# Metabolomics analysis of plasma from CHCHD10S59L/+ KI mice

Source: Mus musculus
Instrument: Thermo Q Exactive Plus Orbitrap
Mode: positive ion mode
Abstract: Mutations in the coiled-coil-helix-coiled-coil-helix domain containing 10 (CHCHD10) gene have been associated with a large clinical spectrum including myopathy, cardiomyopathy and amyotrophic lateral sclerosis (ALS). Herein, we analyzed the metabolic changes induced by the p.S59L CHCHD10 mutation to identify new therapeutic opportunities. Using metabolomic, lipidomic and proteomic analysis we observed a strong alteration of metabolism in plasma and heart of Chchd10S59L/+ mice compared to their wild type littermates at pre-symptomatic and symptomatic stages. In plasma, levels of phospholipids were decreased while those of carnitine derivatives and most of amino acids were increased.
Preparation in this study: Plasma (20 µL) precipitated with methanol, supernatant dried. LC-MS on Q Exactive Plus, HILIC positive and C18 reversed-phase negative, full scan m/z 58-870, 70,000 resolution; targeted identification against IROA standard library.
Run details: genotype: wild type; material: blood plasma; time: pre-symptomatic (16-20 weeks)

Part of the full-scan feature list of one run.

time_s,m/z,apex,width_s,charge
841,88.040,3.1e6,4,-
841,292.704,1.6e6,6,-
841,73.400,6.1e5,5,-
843,88.040,2.8e6,2,-
844,307.114,1.3e6,7,-
844,740.494,1.3e6,5,-
844,70.066,9.3e5,6,-
844,104.071,5.4e5,4,-
844,292.959,3.4e6,3,-
845,134.045,1.8e6,17,-
845,101.047,1.1e6,4,-
845,263.087,8.5e5,2,-
845,74.061,3.2e6,13,-
846,293.495,2.2e6,6,-
846,60.044,9.0e5,9,-
846,248.096,2.7e6,10,-
847,292.702,2.1e6,6,-
847,60.045,1.2e6,15,-
847,101.048,1.2e6,7,-
847,179.111,6.6e5,2,-
848,146.045,2.2e6,6,-
848,132.102,1.2e6,7,-
848,185.056,3.0e6,5,-
849,293.753,1.8e6,16,-
849,293.495,2.3e6,6,-
849,292.449,1.1e6,16,-
850,292.700,1.7e6,2,-
850,113.072,7.2e5,1,-
850,70.066,8.0e5,4,-
851,111.056,1.3e6,9,-
851,85.077,9.1e5,8,-
851,161.058,1.2e6,11,-
851,97.077,8.7e5,2,-
851,73.400,5.4e5,4,-
852,88.040,3.1e6,1,-
852,292.702,1.4e6,4,-
852,191.103,9.7e5,2,-
852,203.103,8.1e5,3,-
852,72.082,6.6e5,2,-
853,104.071,9.7e5,4,-
853,740.547,1.1e6,1,-
854,61.041,8.2e5,13,-
854,133.069,2.3e6,3,-
855,60.045,9.1e5,1,-
855,274.141,6.8e5,3,-
855,88.040,2.3e6,2,-
855,293.496,9.3e5,3,-
856,83.061,2.4e6,14,-
856,128.020,1.4e6,3,-
856,645.106,9.4e5,2,-
856,113.072,6.7e5,11,-
856,152.036,5.8e5,2,-
857,337.172,7.6e5,5,-
857,153.033,6.7e5,4,-
857,332.146,2.3e6,5,-
857,349.057,8.5e5,8,-
857,169.046,6.0e5,3,-
857,189.135,8.2e5,5,-
857,318.131,5.9e5,3,-
858,176.117,7.9e5,3,-
858,69.046,7.7e5,10,-
858,111.075,6.3e5,4,-
858,88.076,1.2e6,2,-
858,158.093,9.8e5,7,-
858,130.098,7.4e5,3,-
858,372.073,7.4e5,22,-
858,70.066,6.5e5,3,-
859,106.087,1.3e6,16,-
859,60.045,6.9e5,2,-
859,147.113,3.1e6,3,-
859,229.119,7.5e5,4,-
859,112.076,6.2e5,10,-
860,161.129,4.9e5,11,-
860,128.071,1.5e6,24,-
860,351.014,6.4e5,2,-
860,691.015,5.0e5,2,-
861,159.077,1.3e6,22,-
861,86.061,1.1e6,2,-
861,151.036,8.8e5,2,-
861,263.088,2.4e6,21,-
861,237.097,1.4e6,22,-
861,392.703,6.1e5,5,2
862,88.076,1.4e6,3,-
862,334.162,5.7e5,35,-
862,249.109,2.9e6,34,-
862,144.066,1.4e6,8,-
862,88.040,1.2e6,4,-
862,149.024,5.1e5,13,-
862,60.045,5.0e5,2,-
863,86.061,9.8e5,17,-
863,69.046,9.3e5,2,-
864,102.055,2.5e6,3,-
864,242.114,4.9e5,15,-
864,173.093,1.8e6,33,-
864,88.076,1.3e6,4,-
864,112.979,9.4e5,10,-
865,83.061,1.7e6,22,-
865,88.040,1.1e6,3,-
865,102.055,2.4e6,2,-
865,143.997,2.2e6,7,-
865,69.046,9.2e5,2,-
865,236.090,8.8e5,24,-
866,295.151,6.9e5,9,-
866,106.087,1.2e6,3,-
866,380.148,9.4e5,4,1
866,149.101,6.7e5,16,-
866,349.019,3.0e6,2,-
866,638.103,2.4e6,2,1
866,162.113,1.7e6,2,-
866,69.046,1.3e6,3,-
866,351.014,1.2e6,2,-
866,132.077,6.9e5,2,-
866,691.014,6.7e5,2,-
866,129.066,5.4e5,25,-
867,191.103,2.5e6,27,-
867,102.055,2.5e6,2,-
867,342.016,2.5e6,2,1
867,141.114,2.3e6,2,1
867,104.108,2.0e6,2,1
867,144.066,1.2e6,4,-
867,130.050,9.2e5,21,-
867,292.966,6.7e5,9,-
867,676.050,6.4e5,17,-
867,170.118,5.8e5,2,-
867,61.041,6.4e5,6,-
867,115.087,5.7e5,5,-
867,187.072,2.0e6,34,-
868,70.066,8.1e5,3,-
868,88.076,1.3e6,1,-
868,112.979,1.0e6,2,-
868,392.703,6.3e5,4,2
868,136.112,4.7e5,65,-
868,133.098,1.3e6,8,-
868,144.066,1.2e6,6,-
869,102.056,2.4e6,5,-
870,143.997,2.5e6,7,-
870,106.087,1.3e6,3,-
870,88.076,1.3e6,3,1
871,189.135,7.9e5,7,-
871,60.045,5.3e5,8,-
872,112.979,1.2e6,4,-
872,74.097,6.7e5,17,-
872,70.066,5.5e5,2,-
872,88.040,9.6e5,1,-
872,132.066,3.1e6,3,-
872,72.082,5.0e5,10,-
873,205.083,2.6e6,34,-
873,426.154,1.2e6,4,1
874,144.066,1.1e6,1,-
874,102.056,2.3e6,2,-
874,88.040,9.1e5,2,-
874,74.097,6.7e5,8,1
874,208.040,1.9e6,33,-
874,69.046,6.8e5,4,-
875,132.066,3.1e6,2,-
875,144.066,1.2e6,2,-
875,88.040,8.6e5,3,-
876,102.056,2.3e6,8,-
876,496.341,8.9e5,1,-
877,106.087,1.4e6,13,-
877,119.082,6.4e5,6,-
877,149.101,5.6e5,6,-
878,61.041,6.0e5,8,-
878,205.155,5.5e5,6,-
879,117.074,1.3e6,5,-
879,463.136,8.1e5,5,1
879,456.201,9.8e5,6,1
879,205.119,9.2e5,15,-
880,132.066,2.3e6,2,-
880,88.040,8.0e5,2,-
880,310.170,5.0e5,9,-
880,60.045,4.8e5,6,-
881,88.076,1.5e6,29,-
881,104.108,1.3e6,3,1
881,145.098,9.5e5,31,-
881,349.019,1.2e6,2,1
881,342.016,8.9e5,2,1
881,162.113,8.3e5,2,-
881,159.077,8.1e5,11,-
881,69.046,6.7e5,5,-
882,256.095,2.7e6,7,-
882,84.082,1.4e6,1,-
882,203.140,1.0e6,8,-
882,496.341,9.1e5,1,-
882,131.082,7.4e5,36,-
882,61.041,6.0e5,2,-
883,132.066,2.3e6,4,-
883,112.979,1.1e6,12,-
883,130.050,5.0e5,1,-
884,316.224,6.0e5,5,-
884,88.040,7.1e5,2,-
885,61.041,6.5e5,2,-
885,295.151,3.3e6,8,1
885,221.150,2.3e6,4,1
886,132.066,2.1e6,1,-
886,74.061,7.3e5,10,-
886,88.040,8.3e5,1,-
886,386.159,5.6e5,9,-
886,106.087,1.2e6,3,-
886,61.041,6.0e5,1,-
887,131.090,1.6e6,6,-
887,112.979,1.1e6,2,-
887,104.108,9.9e5,4,-
887,349.019,8.7e5,4,-
887,162.113,6.0e5,4,-
887,130.050,5.7e5,4,-
888,74.097,6.6e5,8,-
888,60.045,5.8e5,7,-
888,132.066,2.6e6,2,-
888,102.056,2.0e6,9,-
888,245.077,6.4e5,5,-
888,816.960,5.2e5,4,1
888,83.061,1.2e6,3,-
888,86.061,8.0e5,22,-
888,316.729,7.2e5,4,2
889,112.076,6.2e5,26,-
889,74.061,6.2e5,9,-
889,72.082,8.9e5,4,-
889,61.041,5.6e5,2,-
889,816.459,5.5e5,4,1
889,132.066,2.6e6,3,-
889,190.091,8.1e5,33,-
890,145.098,7.7e5,3,-
891,70.066,5.7e5,3,-
892,72.082,1.2e6,4,1
892,106.087,1.1e6,2,1
893,203.140,1.4e6,4,-
893,175.145,7.1e5,7,-
893,101.108,9.7e5,5,-
894,477.152,3.2e6,6,-
894,106.087,1.1e6,3,-
894,331.166,5.5e5,4,-
894,70.066,6.3e5,4,-
894,112.076,1.2e6,5,-
894,638.223,5.2e5,3,1
895,148.110,1.7e6,5,-
895,492.116,1.4e6,5,1
895,349.019,9.5e5,2,1
895,162.113,5.8e5,2,-
895,231.066,3.4e6,6,1
895,102.092,5.9e5,9,-
895,226.087,5.0e5,6,-
895,439.205,1.3e6,7,1
895,478.155,5.3e5,6,1
896,102.056,1.3e6,3,-
896,769.245,9.3e5,7,1
896,60.045,5.1e5,7,-
897,204.135,6.9e5,4,-
898,102.056,1.7e6,3,-
898,132.066,2.4e6,3,-
898,106.087,1.3e6,3,-
898,88.040,7.0e5,3,-
898,109.077,1.9e6,5,1
899,171.090,9.1e5,10,1
900,106.087,1.3e6,3,-
900,158.154,6.2e5,77,-
900,126.103,5.2e5,10,-
900,61.041,6.9e5,12,-
900,429.091,5.2e5,8,-
900,74.061,7.3e5,10,-
900,83.061,1.4e6,13,-
900,428.100,9.2e5,7,-
900,125.071,5.3e5,13,-
900,236.090,4.9e5,17,-
901,249.109,1.6e6,27,-
901,256.093,1.3e6,6,1
901,132.066,2.7e6,9,-
901,104.108,1.1e6,5,-
901,344.015,1.1e6,5,-
901,349.019,1.1e6,2,-
901,112.979,1.0e6,2,-
901,331.162,7.8e5,4,1
901,162.113,7.4e5,2,-
902,350.157,2.2e6,5,1
902,217.082,2.0e6,27,-
902,130.050,5.3e5,7,-
902,129.066,4.7e5,10,-
902,88.040,7.7e5,3,-
902,61.041,6.0e5,2,-
902,102.055,1.8e6,6,1
902,412.138,1.2e6,4,1
902,83.061,1.1e6,1,1
902,112.979,1.1e6,1,-
902,70.066,4.8e5,7,-
903,205.083,1.6e6,27,1
903,133.098,1.0e6,7,1
903,288.156,9.3e5,6,1
903,60.045,4.9e5,5,-
904,83.061,1.1e6,2,-
904,86.061,7.7e5,5,-
904,88.040,7.1e5,1,-
904,149.101,6.9e5,26,-
905,132.102,1.1e6,43,-
905,286.104,7.0e5,9,-
905,88.076,1.3e6,30,-
906,61.041,6.7e5,2,-
906,144.066,1.4e6,67,-
906,106.087,1.3e6,5,-
906,112.979,1.0e6,6,-
907,204.148,5.7e5,6,-
907,310.170,1.2e6,10,-
908,430.185,1.2e6,5,-
908,260.173,7.4e5,6,-
908,88.040,7.2e5,2,-
908,60.045,4.9e5,9,-
908,132.066,2.6e6,2,1
908,349.019,1.0e6,2,-
909,162.113,4.9e5,2,-
909,226.084,3.1e6,6,-
909,254.078,1.3e6,5,1
910,106.087,1.2e6,6,-
910,88.040,6.5e5,1,-
911,86.061,7.8e5,4,-
911,88.040,7.4e5,2,-
911,191.076,4.7e5,2,-
911,145.098,1.6e6,7,-
912,205.119,2.6e6,9,1
912,132.066,2.3e6,3,-
913,61.041,6.5e5,1,-
913,370.075,7.6e5,8,-
913,184.170,2.8e6,6,1
913,106.087,1.3e6,1,-
913,88.040,6.4e5,2,-
914,132.066,2.5e6,2,-
914,442.185,4.7e5,5,-
914,349.019,1.1e6,2,-
914,342.016,7.1e5,2,-
914,162.113,6.4e5,2,-
914,676.049,5.4e5,4,-
915,145.098,1.6e6,18,-
915,104.108,1.1e6,5,-
915,112.979,1.1e6,7,-
915,106.087,1.2e6,2,-
915,117.074,8.0e5,11,-
915,132.066,2.4e6,1,-
915,347.014,1.8e6,2,-
915,130.050,5.0e5,12,-
915,496.341,1.1e6,1,-
915,638.102,6.1e5,4,1
915,70.066,4.9e5,6,-
916,149.101,6.2e5,46,-
916,60.045,5.5e5,2,-
917,416.169,4.8e5,4,1
917,70.066,4.7e5,2,-
917,132.066,2.7e6,2,-
918,122.097,2.1e6,79,-
918,330.132,1.4e6,4,1
918,106.087,1.4e6,3,-
918,88.040,7.0e5,4,-
919,72.082,6.1e5,10,-
919,106.087,1.4e6,1,1
919,83.061,1.2e6,34,-
919,86.061,8.6e5,6,-
920,430.185,7.9e5,5,1
920,375.152,6.1e5,5,-
920,106.087,1.2e6,3,-
921,132.066,3.0e6,2,-
921,104.108,9.4e5,5,-
921,162.113,5.4e5,2,-
921,72.082,7.8e5,3,-
921,184.109,5.5e5,7,-
921,60.045,5.2e5,3,-
922,61.041,6.9e5,18,-
922,74.097,5.9e5,10,-
922,129.066,5.1e5,18,-
922,132.066,3.0e6,2,-
922,286.105,6.7e5,7,-
923,188.075,9.7e5,7,-
923,106.087,1.3e6,4,1
923,60.045,6.3e5,6,-
924,304.163,1.3e6,6,-
924,88.040,6.4e5,3,-
925,131.082,2.6e6,7,1
925,117.075,7.9e5,9,-
925,154.005,5.6e5,13,-
925,193.107,5.2e5,8,-
925,192.100,4.8e5,8,-
925,233.045,1.1e6,5,-
925,215.034,8.5e5,5,-
925,132.066,2.7e6,3,-
925,178.085,1.1e6,5,-
925,261.040,9.2e5,5,-
925,273.040,6.0e5,6,-
926,507.126,1.9e6,6,1
926,256.061,1.0e6,6,-
926,334.162,1.3e6,10,-
926,72.082,1.0e6,9,-
927,106.087,1.1e6,2,-
928,70.066,5.2e5,9,-
928,132.066,3.4e6,3,-
928,103.124,5.5e5,11,-
928,496.341,4.7e5,2,-
929,88.040,7.1e5,2,-
929,106.087,1.2e6,2,-
930,292.966,5.1e5,11,-
930,74.061,7.3e5,30,-
930,71.953,5.6e5,19,-
930,60.045,5.2e5,4,-
931,130.050,5.1e5,4,-
931,103.124,5.7e5,5,-
